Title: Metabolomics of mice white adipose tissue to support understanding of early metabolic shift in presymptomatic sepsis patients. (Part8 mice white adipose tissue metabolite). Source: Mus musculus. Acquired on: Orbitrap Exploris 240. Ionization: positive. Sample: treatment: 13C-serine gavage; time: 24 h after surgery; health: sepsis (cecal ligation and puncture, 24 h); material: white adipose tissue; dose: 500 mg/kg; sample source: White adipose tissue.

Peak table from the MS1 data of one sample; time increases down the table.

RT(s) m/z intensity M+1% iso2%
88 168.066 1.7e5 - -
88 252.144 1.3e5 - -
88 126.055 8.6e4 - -
88 215.995 7.4e4 - -
89 138.074 2.5e5 - -
90 189.135 1.9e5 - -
90 120.066 1.8e5 - -
90 106.086 7.2e4 - -
91 173.042 3.2e5 - -
91 168.087 1.3e5 - -
91 115.087 7.6e4 - -
91 150.076 7.1e4 - -
91 176.128 3.0e5 - -
91 177.956 1.8e5 - -
92 111.055 3.8e5 - -
92 447.067 1.4e5 - -
92 129.066 9.5e4 - -
92 154.059 7.6e4 - -
93 193.015 9.8e4 - -
93 136.048 7.7e4 - -
93 224.113 6.4e4 - -
93 162.956 6.1e5 - -
93 83.060 3.8e5 - -
93 80.049 3.5e5 - -
93 73.969 3.2e5 - -
93 100.076 3.0e5 - -
93 163.940 3.0e5 - -
93 87.044 2.6e5 - -
93 252.144 2.4e5 - -
93 134.027 1.9e5 - -
93 232.002 1.9e5 - -
93 134.961 1.8e5 - -
93 188.128 1.3e5 - -
93 252.897 1.1e5 - -
93 72.961 8.6e4 - -
93 384.150 8.5e4 - -
93 322.879 8.4e4 - -
93 112.050 8.0e4 - -
93 181.951 7.1e4 - -
93 147.076 6.6e4 - -
94 143.082 2.2e5 - -
94 172.992 1.9e5 - -
94 119.959 1.7e5 - -
94 141.066 7.8e4 - -
94 127.050 7.4e4 - -
94 146.937 6.8e4 - -
95 260.197 2.0e5 - -
95 215.016 2.6e5 - -
95 292.103 2.3e5 - -
95 169.097 8.0e4 - -
95 230.990 6.5e4 - -
95 152.071 6.0e4 - -
95 274.092 6.0e4 - -
96 155.054 9.7e4 - -
97 186.106 2.8e5 - -
97 360.150 5.3e5 14 -
97 325.113 3.0e5 12 -
97 132.102 1.5e5 - -
97 381.079 1.4e5 - -
97 292.018 1.4e5 - -
97 145.050 1.3e5 - -
97 374.166 1.0e5 - -
97 127.039 1.0e5 - -
97 289.092 9.9e4 - -
97 85.028 9.1e4 - -
97 343.124 7.9e4 - -
97 294.016 6.4e4 - -
99 116.107 3.2e5 - -
99 161.092 9.6e4 - -
99 90.091 6.1e4 - -
100 175.108 7.0e4 - -
100 163.060 1.1e5 - -
100 217.068 9.9e4 - -
104 141.066 4.0e5 6 -
104 88.076 2.6e5 - -
104 73.969 2.5e5 - -
104 248.113 1.2e5 - -
106 198.087 1.4e5 - -
107 484.828 1.1e5 - -
107 400.800 9.3e4 - -
107 467.801 6.4e4 - -
107 140.071 6.0e4 - -
108 73.969 3.3e5 - -
108 462.825 1.5e5 25 -
108 480.836 6.8e4 - -
108 72.081 3.0e5 - -
108 173.961 6.4e4 - -
109 324.059 1.0e5 - -
109 179.974 6.3e4 - -
109 229.118 6.2e4 - -
109 79.042 6.1e4 - -
110 116.107 1.9e5 - -
110 255.098 1.7e5 - -
110 218.011 9.3e4 - -
111 132.102 2.1e5 - -
112 74.096 3.3e5 - -
112 122.071 2.0e5 - -
112 144.048 9.2e4 - -
112 104.071 7.2e4 - -
113 173.165 1.6e5 - -
113 159.013 1.3e5 - -
113 431.818 9.7e4 29 28
114 256.275 4.4e5 16 -
114 167.091 4.1e5 6 -
114 140.143 2.1e5 - -
114 114.066 8.0e4 - -
114 325.043 6.7e4 - -
114 74.096 3.0e5 6 -
114 73.969 2.8e5 - -
114 134.081 1.2e5 - -
115 114.091 3.9e5 - -
115 131.118 1.8e5 - -
115 118.123 7.4e4 - -
116 84.044 5.6e5 4 -
116 216.098 6.7e4 - -
117 145.050 2.3e5 - -
117 79.021 1.1e5 - -
117 132.958 2.8e5 - -
118 212.113 6.3e5 12 -
118 217.068 4.9e5 12 -
118 180.087 1.3e5 - -
118 85.028 7.1e4 - -
118 163.060 6.3e4 - -
119 212.139 1.1e5 - -
120 114.066 7.7e4 - -
121 130.086 2.1e5 - -
121 212.103 7.1e4 - -
122 150.969 1.5e5 - -
122 229.227 6.6e4 - -
122 104.963 7.0e4 - -
125 115.050 9.1e4 - -
125 133.061 6.9e4 - -
126 190.964 2.9e5 - -
126 189.073 2.2e5 - -
126 308.899 1.5e5 11 -
126 162.969 8.0e4 - -
126 307.915 6.9e4 - -
126 144.958 6.0e4 - -
127 119.959 1.2e5 - -
129 73.969 2.6e5 - -
130 101.060 5.1e5 5 -
130 246.145 7.4e4 - -
130 203.223 6.4e4 - -
130 114.091 2.6e5 - -
130 189.123 8.3e4 - -
131 88.076 2.6e5 - -
134 141.959 2.1e5 - -
134 159.969 9.1e4 - -
134 400.800 7.7e4 - -
134 124.039 6.8e4 - -
135 185.185 9.2e4 - -
135 88.039 8.4e4 - -
135 256.082 7.8e4 - -
135 113.964 6.0e4 - -
137 158.118 2.1e5 10 -
138 186.112 7.6e4 - -
140 133.032 2.4e5 - -
140 104.053 1.5e5 - -
144 119.959 1.3e5 - -
147 85.028 2.1e5 - -
147 73.969 3.1e5 - -
148 145.049 3.6e5 5 -
148 85.028 2.7e5 - -
148 205.121 1.0e5 - -
148 141.066 6.7e4 - -
150 114.091 2.7e5 - -
150 192.159 8.0e4 - -
150 113.035 7.8e4 - -
153 88.076 2.5e5 - -
156 102.055 9.1e4 - -
158 130.050 6.4e5 6 -
160 86.096 2.8e5 6 -
160 116.071 2.6e5 5 -
165 229.155 1.3e5 12 -
165 462.825 1.3e5 - -
166 81.954 6.2e4 - -
169 124.039 2.4e5 6 -
170 146.092 2.2e5 - -
176 192.159 1.3e5 - -
182 79.956 1.3e5 - -
182 281.899 9.0e4 - -
183 485.811 6.2e4 - -
184 164.948 6.6e4 - -
190 176.972 2.4e5 - -
190 136.953 7.6e4 - -
190 467.801 7.3e4 - -
191 135.969 4.3e5 - -
191 137.970 8.9e4 - -
191 90.948 8.3e4 - -
200 139.050 4.2e5 6 -
200 487.178 2.0e5 21 -
200 266.075 9.5e4 - -
202 88.076 2.4e5 - -
207 264.873 3.3e5 - -
207 263.889 2.9e5 - -
207 484.828 1.3e5 - -
207 87.968 6.1e4 - -
210 246.862 6.2e4 - -
213 464.722 7.0e4 - -
214 107.070 4.5e5 4 -
214 89.060 2.6e5 5 -
214 124.097 1.1e5 - -
217 282.883 1.3e5 - -
221 136.062 3.1e5 6 -
223 96.982 6.7e4 - -
225 186.058 7.0e4 - -
225 363.790 6.6e4 - -
229 313.310 2.1e5 - -
229 318.792 7.7e4 - -
230 132.102 5.9e5 7 -
230 86.096 5.4e5 6 -
231 99.080 1.1e5 - -
234 218.139 1.3e5 - -
235 73.065 6.4e4 - -
235 88.076 2.3e5 - -
237 96.159 7.5e4 - -
240 73.969 3.1e5 - -
240 119.959 1.6e5 - -
240 97.162 3.6e5 - -
241 360.025 8.6e4 - -
241 359.041 7.3e4 - -
242 242.089 6.6e5 9 11
242 477.391 3.2e5 46 9
242 383.247 1.6e5 10 -
242 337.241 1.5e5 - -
242 382.239 1.3e5 - -
242 618.548 1.1e5 33 -
242 532.317 1.0e5 69 -
242 287.087 1.0e5 - -
242 164.147 9.7e4 - -
242 143.162 7.4e4 - -
242 531.815 7.2e4 - -
242 813.623 7.0e4 47 -
242 73.969 3.1e5 - -
242 476.384 1.0e5 - -
242 134.961 8.9e4 - -
243 241.083 1.1e5 - -
244 140.152 2.9e5 - -
244 94.147 1.7e5 - -
247 150.055 3.2e5 10 -
247 168.066 2.9e5 10 -
247 89.964 6.8e5 - -
247 69.045 4.4e5 - -
247 252.144 1.0e5 - -
248 114.091 2.4e5 - -
248 79.956 8.3e4 - -
250 484.828 1.0e5 - -
250 462.825 9.7e4 16 19
250 162.956 2.4e5 - -
250 163.940 9.4e4 - -
250 252.897 7.8e4 - -
252 232.027 1.0e5 - -
252 114.066 7.4e4 - -
253 90.971 1.2e5 - -
255 103.050 8.6e4 - -
255 74.096 4.2e5 5 -
255 254.139 1.1e5 - -
256 138.043 4.5e5 9 -
256 88.076 2.6e5 - -
257 295.066 5.2e5 10 -
257 175.002 2.7e5 - -
257 90.055 1.6e5 - -
257 236.971 1.3e5 - -
257 140.056 7.0e4 - -
258 73.969 3.0e5 - -
258 84.044 1.9e5 - -
258 119.959 1.7e5 - -
258 114.055 7.3e4 - -
258 118.966 1.6e5 - -
259 215.994 1.9e5 - -
259 217.992 9.9e4 - -
259 225.126 9.4e4 - -
259 216.978 6.6e4 - -
260 363.790 6.9e4 - -
260 181.026 3.0e5 - -
262 484.828 9.1e4 - -
262 119.070 6.5e4 - -
262 121.040 6.6e5 - -
262 189.073 4.5e5 6 -
262 75.044 9.4e4 - -
262 462.825 6.4e4 - -
263 167.091 6.9e5 - -
263 262.129 5.2e5 - -
263 152.107 5.1e5 8 -
263 146.118 4.4e5 9 -
263 83.060 9.6e4 - -
264 226.082 3.7e5 - -
265 165.055 5.6e5 - -
265 136.076 2.7e5 - -
265 123.044 8.0e4 - -
265 282.006 6.7e4 - -
265 295.891 6.3e4 - -
267 239.248 9.2e4 - -
267 79.956 7.7e4 - -
268 202.119 2.0e5 - -
268 221.096 7.2e4 - -
268 176.128 6.3e4 - -
269 132.958 5.8e5 - -
269 258.108 2.8e5 - -
269 126.066 2.2e5 - -
269 204.087 9.6e4 - -
269 241.155 9.1e4 - -
270 74.060 5.4e5 - -
271 119.959 1.8e5 - -
271 213.123 1.1e5 13 -
271 485.811 6.9e4 - -
272 200.176 2.1e5 - -
272 102.091 1.8e5 - -
272 148.977 1.8e5 - -
272 203.178 1.3e5 - -
272 102.128 9.0e4 - -
272 467.801 7.2e4 - -
272 511.200 9.0e4 - -
272 431.819 7.8e4 23 -
273 204.134 2.1e5 - -
273 113.060 2.0e5 - -
274 117.055 2.2e5 - -
274 175.023 1.7e5 - -
274 252.965 9.2e4 - -
274 187.108 9.0e4 - -
274 88.076 2.9e5 - -
274 114.066 8.3e4 - -
276 245.077 6.3e5 - -
276 154.123 1.6e5 - -
276 172.147 1.0e5 - -
276 283.033 1.0e5 - -
276 172.170 8.6e4 - -
276 96.081 8.2e4 - -
277 118.123 2.0e5 - -
277 114.038 1.1e5 - -
279 235.119 2.0e5 - -
279 210.112 1.9e5 10 -
279 259.104 7.2e4 - -
280 86.060 3.4e5 - -
280 96.044 1.9e5 - -
280 136.062 1.3e5 - -
280 208.154 1.2e5 - -
280 338.182 7.7e4 - -
281 196.181 5.0e5 11 -
281 327.682 5.5e5 33 -
281 204.134 1.2e5 - -
282 252.123 1.7e5 - -
282 204.087 7.4e4 - -
284 307.025 6.4e5 - -
284 124.052 3.8e5 - -
284 202.004 2.6e5 - -
284 250.144 1.8e5 16 -
284 200.074 1.1e5 - -
284 204.002 9.9e4 - -
284 79.042 6.3e4 - -
286 294.181 1.8e5 - -
286 271.140 1.3e5 - -
286 233.150 1.3e5 - -
286 135.044 6.9e4 - -
286 267.134 6.9e5 12 -
286 89.071 8.2e4 - -
287 159.065 3.1e5 - -
287 219.137 1.6e5 - -
287 123.092 1.1e5 - -
288 166.072 3.2e5 - -
288 85.028 9.1e4 - -
289 97.028 2.1e5 - -
289 227.032 9.9e4 - -
289 126.066 6.2e4 - -
290 236.128 3.3e5 15 -
290 229.155 2.9e5 - -
290 218.175 7.2e4 - -
290 288.203 7.3e4 - -
291 276.144 4.6e5 - -
291 156.138 4.4e5 - -
291 89.964 3.1e5 - -
291 174.124 1.1e5 - -
292 386.113 2.2e5 - -
293 217.068 9.5e4 - -
293 387.089 1.3e5 - -
293 212.206 9.9e4 - -
293 177.076 7.8e4 - -
295 196.097 3.4e5 - -
295 113.060 2.1e5 - -
296 238.144 2.9e5 - -
296 175.048 2.5e5 - -
296 168.066 1.4e5 - -
297 154.050 3.8e5 - -
297 135.102 1.5e5 - -
297 117.091 9.6e4 - -
298 74.060 2.6e5 - -
298 262.165 1.1e5 - -
298 81.070 1.0e5 - -
298 178.123 1.4e5 10 -
299 187.058 1.7e5 - -
299 165.076 1.6e5 - -
299 103.039 8.8e4 - -
299 119.070 7.7e4 - -
300 478.108 4.7e5 17 -
300 131.070 1.6e5 - -
300 203.139 4.3e5 - -
300 114.091 3.2e5 - -
301 246.206 2.7e5 - -
301 288.203 2.3e5 - -
302 431.141 7.9e4 - -
